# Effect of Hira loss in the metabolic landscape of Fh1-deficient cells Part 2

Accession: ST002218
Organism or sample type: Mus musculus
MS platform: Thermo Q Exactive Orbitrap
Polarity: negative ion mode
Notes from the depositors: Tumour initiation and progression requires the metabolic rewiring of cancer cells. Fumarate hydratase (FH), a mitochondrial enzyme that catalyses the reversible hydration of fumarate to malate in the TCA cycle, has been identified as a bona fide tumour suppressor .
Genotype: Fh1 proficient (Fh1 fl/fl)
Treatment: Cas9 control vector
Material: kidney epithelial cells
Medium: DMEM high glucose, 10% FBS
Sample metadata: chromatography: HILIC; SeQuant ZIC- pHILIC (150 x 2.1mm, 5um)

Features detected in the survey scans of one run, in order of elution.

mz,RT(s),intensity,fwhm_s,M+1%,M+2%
72.993,747,1.0e5,8,-,-
415.846,747,1.0e5,8,-,-
478.922,747,8.8e4,5,-,-
510.860,749,7.2e5,30,-,-
359.015,749,3.4e5,11,-,-
412.870,749,1.7e5,43,-,-
323.029,749,1.5e5,11,-,-
105.019,749,1.2e5,139,-,-
804.791,750,2.2e5,14,-,-
630.819,750,1.5e5,26,-,-
205.160,750,1.4e5,326,-,-
111.045,750,9.2e4,5,-,-
138.020,751,8.2e5,32,-,-
88.049,751,8.9e4,8,-,-
96.944,751,8.2e4,16,-,-
706.814,753,2.9e5,21,-,-
728.795,753,1.1e5,14,-,-
475.990,753,7.8e4,8,-,-
136.040,753,7.5e4,23,-,-
610.800,754,9.5e5,35,8,-
144.067,754,1.0e5,29,-,-
489.994,754,1.0e5,19,-,-
624.803,754,9.4e4,10,-,-
410.564,754,9.4e4,6,-,-
699.965,754,9.3e4,8,-,-
552.954,754,9.2e4,10,-,-
866.125,754,8.5e4,6,-,-
244.171,754,7.2e4,16,-,-
608.837,755,4.3e5,33,-,-
150.980,755,9.9e4,8,-,-
172.025,755,8.6e4,19,-,-
382.551,755,7.9e4,8,-,-
87.020,755,7.8e4,16,-,-
428.857,755,7.3e4,25,-,-
152.986,756,5.5e5,9,-,-
364.945,756,3.6e5,10,-,-
454.977,756,2.5e5,10,-,-
98.967,756,2.4e5,10,-,-
532.842,756,1.7e5,29,-,-
96.980,756,1.7e5,10,-,-
155.071,756,1.0e5,8,-,-
303.012,756,8.7e4,8,-,-
180.067,756,8.4e4,20,-,-
432.857,756,7.2e4,15,-,-
387.010,758,5.8e5,13,10,-
574.936,758,8.8e4,4,-,-
268.916,758,8.0e4,9,-,-
145.062,758,7.8e4,13,-,-
84.009,759,7.3e5,74,-,-
338.989,759,5.9e5,10,4,-
535.037,759,4.9e5,9,20,-
632.782,759,1.2e5,30,-,-
284.268,759,9.1e4,47,-,-
434.865,760,1.1e5,26,-,-
95.025,760,9.6e4,318,-,-
169.123,760,9.5e4,304,-,-
436.966,760,9.0e4,8,-,-
439.097,760,8.8e4,6,-,-
241.012,761,6.0e5,9,-,-
96.009,761,3.7e5,34,-,-
484.987,761,1.5e5,13,-,-
187.097,761,7.3e4,15,-,-
480.982,763,8.6e5,18,14,-
102.064,763,4.7e5,125,-,-
880.960,763,9.1e4,10,-,-
663.025,764,9.5e5,9,17,5
782.985,764,3.8e5,11,25,-
685.008,764,3.8e5,10,22,-
289.116,764,3.3e5,8,-,-
587.031,764,1.7e5,9,-,-
858.979,764,1.2e5,10,-,-
141.265,764,8.7e4,7,-,-
282.020,765,9.5e5,9,19,-
761.002,765,4.4e5,9,21,-
387.093,765,7.4e4,5,-,-
73.029,766,6.4e5,30,-,-
93.019,766,1.3e5,34,-,-
131.071,766,7.5e4,24,-,-
499.915,768,1.1e5,8,-,-
191.129,768,8.5e4,57,-,-
259.013,768,8.3e4,13,-,-
281.979,769,6.8e5,8,-,-
379.956,769,2.9e5,8,-,-
401.938,769,1.3e5,6,-,-
477.933,769,1.3e5,8,-,-
575.910,769,1.2e5,6,-,-
523.058,771,2.7e5,10,-,-
273.013,771,2.3e5,9,-,-
370.990,771,1.2e5,9,-,-
198.992,771,7.3e4,36,-,-
132.030,773,6.2e5,9,-,-
799.921,773,1.3e5,19,-,-
690.997,773,8.2e4,5,-,-
530.960,773,7.8e4,9,-,-
536.069,774,3.0e5,10,17,-
362.051,774,2.2e5,15,-,-
417.021,774,1.6e5,18,-,-
120.046,774,1.3e5,314,-,-
598.949,774,1.2e5,10,-,-
263.475,775,9.4e5,15,30,-
500.973,775,6.4e5,20,12,-
701.943,775,6.0e5,21,14,-
319.044,775,3.7e5,14,12,-
264.474,775,1.6e5,11,-,-
724.914,775,1.2e5,24,47,-
273.004,775,9.4e4,9,-,-
587.979,775,8.7e4,14,-,-
403.556,775,7.6e4,10,-,-
138.020,776,8.0e5,10,-,-
252.491,776,1.8e5,12,-,-
427.076,776,1.2e5,9,-,-
82.030,776,1.1e5,328,-,-
126.500,776,1.1e5,14,-,-
543.936,776,1.0e5,10,-,-
272.000,776,1.0e5,7,-,-
382.551,776,9.3e4,9,-,-
346.056,776,8.3e4,20,-,-
627.933,776,8.2e4,16,-,-
852.110,776,7.8e4,9,-,-
158.926,778,2.2e5,15,-,-
516.973,778,2.0e5,14,44,-
127.040,778,1.1e5,294,-,-
641.914,778,8.9e4,28,-,-
92.025,778,8.8e4,124,-,-
739.892,778,7.4e4,24,-,-
545.969,779,1.7e5,17,-,-
139.007,779,1.3e5,31,-,-
349.055,779,9.0e4,19,-,-
98.025,780,7.5e5,189,-,-
454.977,780,5.3e5,9,-,-
766.019,780,3.5e5,9,23,-
356.990,780,3.5e5,9,-,-
519.052,780,2.9e5,7,-,-
565.961,780,9.8e4,16,-,-
317.099,780,8.8e4,6,-,-
149.061,780,7.7e4,21,-,-
552.954,780,7.4e4,9,-,-
219.563,781,2.4e5,9,-,-
821.899,781,1.8e5,31,-,-
149.009,781,1.3e5,10,-,-
626.935,781,1.2e5,15,-,-
476.959,781,1.1e5,9,-,-
168.050,781,1.0e5,285,-,-
358.948,781,1.0e5,9,-,-
121.051,781,7.9e4,116,-,-
863.997,781,7.9e4,6,-,-
574.937,781,7.9e4,10,-,-
138.020,783,8.3e5,21,-,-
216.981,783,5.0e5,11,10,-
742.069,783,2.4e5,10,29,-
440.133,783,2.3e5,10,-,-
445.016,783,1.7e5,8,-,-
137.024,783,1.0e5,291,-,-
116.929,784,9.4e5,5,-,-
197.895,784,8.0e5,5,-,-
178.884,784,7.5e5,9,-,-
625.948,784,5.7e5,30,-,-
194.900,784,3.5e5,5,-,-
80.965,784,3.3e5,323,-,-
198.893,784,2.4e5,6,-,-
146.046,784,1.4e5,6,-,-
183.082,784,1.4e5,10,-,-
221.150,784,8.8e4,95,-,-
309.507,784,8.2e4,9,-,-
135.971,784,8.1e4,9,-,-
115.040,785,4.7e5,63,-,-
723.922,785,4.6e5,31,-,-
745.902,785,9.2e4,32,-,-
303.084,786,7.7e5,9,15,-
168.981,786,4.6e5,10,-,-
489.077,786,8.6e4,5,-,-
401.049,788,1.5e5,9,-,-
401.063,788,1.5e5,9,-,-
166.975,788,1.0e5,14,-,-
843.880,789,7.4e4,26,-,-
109.041,790,1.7e5,6,-,-
84.009,791,7.2e5,11,-,-
601.989,791,7.5e4,31,-,-
211.134,793,1.1e5,319,-,-
89.024,794,9.2e5,27,-,-
158.925,794,1.5e5,14,-,-
499.988,794,1.4e5,18,-,-
406.035,794,1.3e5,29,-,-
338.067,794,9.1e4,9,-,-
608.837,794,8.8e4,29,-,-
532.843,795,1.4e5,23,-,-
504.012,795,1.3e5,30,-,-
137.036,795,9.5e4,48,-,-
314.906,796,6.4e5,29,-,-
412.883,796,6.3e5,29,-,-
510.860,796,2.2e5,28,-,-
434.865,796,1.4e5,23,-,-
119.071,796,1.1e5,107,-,-
630.820,796,1.0e5,23,-,-
597.966,796,8.5e4,15,-,-
282.963,798,9.1e5,18,4,-
289.068,798,2.9e5,9,12,-
387.035,798,1.6e5,9,-,-
219.186,798,1.3e5,313,-,-
387.047,798,1.2e5,9,-,-
